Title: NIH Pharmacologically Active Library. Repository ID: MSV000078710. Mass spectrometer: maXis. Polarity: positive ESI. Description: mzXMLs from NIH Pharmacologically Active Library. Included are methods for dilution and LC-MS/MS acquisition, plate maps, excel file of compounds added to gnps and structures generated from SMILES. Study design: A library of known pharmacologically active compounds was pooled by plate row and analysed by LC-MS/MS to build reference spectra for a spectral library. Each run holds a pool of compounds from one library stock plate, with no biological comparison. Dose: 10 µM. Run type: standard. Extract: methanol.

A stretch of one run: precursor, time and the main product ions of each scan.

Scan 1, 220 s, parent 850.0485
128.953	516
137.080	430
245.075	365
391.931	559
419.824	365
422.995	526
427.843	419
463.004	408
483.186	376
515.928	354
578.106	408
620.441	365
655.972	451
675.978	483
680.685	408
694.999	537
808.004	999
809.000	526

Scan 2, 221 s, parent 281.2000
101.027	383
118.062	287
120.044	315
147.964	356
149.023	342
166.158	335
167.074	294
173.052	267
185.090	260
193.086	753
194.092	253
196.110	493
208.113	972
209.104	260
212.107	999
216.048	280
222.129	294
239.113	431

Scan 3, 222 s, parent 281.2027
103.058	462
106.076	494
130.160	311
131.002	516
131.887	387
159.061	526
168.072	430
180.082	269
192.073	505
194.090	999
196.109	376
198.947	398
207.094	354
208.104	365
208.135	344
212.103	526
229.993	644
245.992	279

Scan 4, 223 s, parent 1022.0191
285.147	464
362.942	353
442.792	333
477.271	474
548.069	272
576.737	454
617.816	323
653.680	343
656.915	272
700.708	616
749.408	504
764.726	353
848.797	333
883.746	454
943.970	999
944.083	404
944.983	333
1001.954	474

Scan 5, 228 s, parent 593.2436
52.966	73
130.963	80
187.990	79
208.000	94
230.066	82
236.025	185
237.030	171
238.024	118
239.794	73
254.966	89
255.039	156
264.031	77
265.037	272
311.058	85
328.084	999
329.089	197
330.084	430
331.088	126

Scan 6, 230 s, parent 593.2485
195.985	159
207.982	141
209.001	163
236.020	167
237.027	179
238.026	231
239.035	171
255.038	380
257.038	181
264.028	163
265.038	422
266.040	139
306.154	320
307.160	269
327.864	131
328.084	999
329.082	253
330.081	412

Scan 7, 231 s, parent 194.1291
91.053	169
105.070	134
105.947	106
106.063	999
106.125	39
107.065	319
107.091	63
108.041	35
113.139	90
132.959	197
140.952	134
152.059	193
165.061	205
176.145	220
177.106	130
178.074	142

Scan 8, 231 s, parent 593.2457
169.186	107
185.993	99
197.207	114
211.001	101
226.083	109
237.027	147
255.037	206
256.031	143
256.051	99
257.043	257
264.020	116
265.038	315
267.036	124
306.161	154
328.087	999
329.095	185
330.083	965
331.084	101

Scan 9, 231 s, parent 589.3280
173.081	212
186.074	244
200.142	271
207.989	434
216.098	276
236.017	371
244.916	203
254.026	235
255.039	511
294.889	212
306.153	411
307.156	457
308.195	203
328.087	999
369.153	267
384.433	235
446.906	253
469.852	212

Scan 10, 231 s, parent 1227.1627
143.996	130
196.855	133
215.102	130
249.098	137
305.903	153
306.155	999
307.163	225
308.163	141
309.311	118
319.040	141
414.267	164
649.032	118
864.591	137
944.989	160
966.476	122
1018.917	130
1042.014	149
1132.411	137

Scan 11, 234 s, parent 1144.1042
64.981	138
107.966	126
223.092	999
224.104	320
241.103	117
499.856	135
597.878	105
626.852	157
701.694	117
832.242	145
846.115	108
902.004	123
943.982	234
944.987	172
976.339	145
980.386	132
1115.562	108
1137.621	138

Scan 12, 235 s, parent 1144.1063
126.987	151
221.785	174
223.092	999
223.129	220
224.098	220
225.093	197
413.207	192
675.476	156
715.720	160
745.860	170
746.230	183
853.275	179
905.840	174
906.709	160
939.332	156
943.974	307
943.982	270
984.816	225
